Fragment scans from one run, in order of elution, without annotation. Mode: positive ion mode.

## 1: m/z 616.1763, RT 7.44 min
616.175: 999 | 614.178: 99 | 560.161: 16 | 559.169: 59 | 558.167: 153 | 557.429: 14 | 557.300: 14 | 557.162: 438 | 556.169: 30 | 555.159: 49 | 544.134: 18 | 543.138: 18 | 534.073: 15 | 522.337: 15 | 499.152: 28 | 498.144: 48 | 484.287: 16 | 439.870: 14 | 439.537: 14 | 359.264: 16 | 355.842: 14 | 314.154: 15 | 312.170: 14 | 285.223: 14 | 281.232: 14 | 263.210: 14 | 209.138: 14 | 128.965: 14

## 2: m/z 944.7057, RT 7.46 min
823.529: 166 | 764.478: 168 | 649.991: 174 | 544.811: 168 | 463.207: 175 | 429.213: 188 | 397.197: 194 | 312.163: 228 | 258.124: 203 | 244.095: 352 | 241.083: 225 | 229.116: 169 | 216.098: 203 | 201.119: 406 | 200.106: 185 | 199.071: 245 | 187.069: 218 | 186.120: 234 | 173.089: 172 | 169.130: 187 | 153.065: 171 | 140.068: 185 | 136.077: 315 | 130.099: 183 | 130.074: 196 | 129.101: 321 | 120.080: 999 | 110.070: 253

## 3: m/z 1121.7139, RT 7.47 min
1092.609: 335 | 1020.577: 304 | 907.494: 298 | 795.406: 382 | 794.402: 446 | 631.345: 600 | 525.261: 343 | 454.232: 431 | 428.212: 367 | 327.175: 299 | 326.171: 999 | 317.219: 344 | 315.127: 734 | 314.114: 536 | 286.125: 282 | 284.194: 303 | 244.092: 440 | 242.149: 395 | 221.129: 551 | 211.145: 346 | 204.135: 799 | 185.126: 255 | 183.147: 521 | 157.135: 408 | 136.075: 977 | 129.102: 659 | 120.080: 766 | 114.055: 310

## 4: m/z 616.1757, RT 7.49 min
616.176: 999 | 614.180: 108 | 559.169: 46 | 558.166: 184 | 557.164: 544 | 556.170: 23 | 555.167: 38 | 543.151: 17 | 498.146: 53

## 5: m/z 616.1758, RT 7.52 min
616.176: 999 | 614.184: 100 | 559.167: 35 | 558.165: 189 | 557.162: 496 | 556.166: 31 | 555.170: 48 | 498.151: 38

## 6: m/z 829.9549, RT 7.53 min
824.020: 367 | 767.455: 273 | 617.175: 319 | 616.173: 647 | 538.916: 252 | 477.232: 284 | 441.232: 267 | 355.154: 296 | 330.176: 240 | 284.128: 305 | 266.170: 238 | 240.153: 252 | 228.130: 279 | 213.084: 294 | 201.119: 403 | 187.070: 288 | 183.113: 265 | 176.110: 292 | 173.130: 344 | 159.119: 298 | 159.093: 357 | 155.083: 263 | 136.076: 377 | 132.077: 246 | 129.101: 999 | 120.079: 778 | 113.073: 263 | 110.069: 288

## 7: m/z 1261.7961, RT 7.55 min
1092.604: 292 | 1021.568: 319 | 1020.562: 451 | 908.497: 331 | 907.484: 479 | 795.398: 389 | 794.394: 635 | 741.323: 366 | 631.342: 415 | 591.265: 243 | 525.264: 325 | 455.234: 336 | 454.231: 696 | 429.176: 322 | 428.212: 344 | 426.275: 282 | 343.200: 310 | 327.177: 328 | 326.172: 999 | 315.129: 273 | 314.116: 553 | 244.092: 430 | 242.149: 331 | 204.134: 502 | 183.147: 466 | 136.076: 400 | 129.100: 458 | 120.081: 379

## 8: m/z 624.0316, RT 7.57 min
622.029: 999 | 558.017: 44 | 540.006: 142 | 477.989: 65 | 475.992: 34 | 455.987: 38 | 393.971: 36

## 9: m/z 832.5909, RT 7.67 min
716.956: 325 | 631.328: 298 | 618.185: 244 | 616.188: 392 | 502.266: 286 | 341.219: 240 | 302.152: 279 | 256.085: 238 | 231.104: 282 | 221.138: 254 | 215.140: 325 | 213.089: 401 | 202.083: 234 | 201.124: 242 | 189.083: 244 | 188.151: 240 | 187.105: 279 | 185.087: 236 | 169.132: 290 | 159.090: 544 | 155.079: 238 | 141.064: 234 | 136.075: 403 | 132.079: 261 | 129.102: 999 | 120.081: 563 | 102.053: 305 | 101.068: 280

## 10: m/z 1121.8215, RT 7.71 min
1091.606: 455 | 1021.573: 369 | 1020.565: 402 | 907.489: 669 | 795.408: 561 | 794.403: 699 | 632.334: 308 | 519.219: 308 | 429.183: 367 | 427.197: 320 | 407.157: 343 | 388.257: 481 | 327.175: 359 | 326.170: 811 | 317.217: 473 | 315.126: 999 | 314.115: 471 | 244.094: 989 | 233.161: 332 | 221.135: 387 | 217.066: 473 | 211.145: 320 | 204.135: 591 | 201.072: 341 | 183.148: 616 | 136.074: 595 | 129.102: 665 | 120.082: 758

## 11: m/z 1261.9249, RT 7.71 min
1091.616: 450 | 1020.588: 379 | 908.487: 481 | 907.492: 452 | 796.412: 339 | 794.399: 605 | 741.322: 500 | 631.329: 416 | 628.269: 339 | 525.271: 319 | 517.300: 310 | 454.228: 490 | 427.206: 552 | 415.151: 312 | 326.169: 999 | 317.218: 306 | 315.128: 423 | 314.116: 481 | 302.079: 454 | 287.127: 332 | 284.064: 354 | 258.108: 416 | 221.128: 332 | 204.135: 702 | 185.125: 390 | 136.074: 605 | 129.099: 401 | 120.080: 512

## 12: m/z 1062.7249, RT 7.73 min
720.350: 281 | 626.625: 262 | 579.300: 246 | 541.353: 213 | 513.220: 235 | 442.178: 216 | 428.201: 319 | 421.281: 248 | 414.241: 270 | 384.218: 213 | 314.175: 251 | 313.154: 254 | 240.135: 219 | 239.153: 216 | 235.120: 259 | 230.154: 213 | 216.140: 297 | 215.140: 216 | 211.120: 211 | 197.128: 278 | 185.130: 227 | 170.090: 221 | 136.077: 375 | 132.077: 213 | 130.106: 251 | 129.100: 999 | 120.080: 375 | 85.084: 232

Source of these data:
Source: Homo sapiens
Acquired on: maXis
Study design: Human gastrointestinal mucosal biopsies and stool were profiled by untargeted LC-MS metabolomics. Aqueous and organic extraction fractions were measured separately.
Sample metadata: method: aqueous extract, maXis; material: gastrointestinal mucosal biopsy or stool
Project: Human dataset
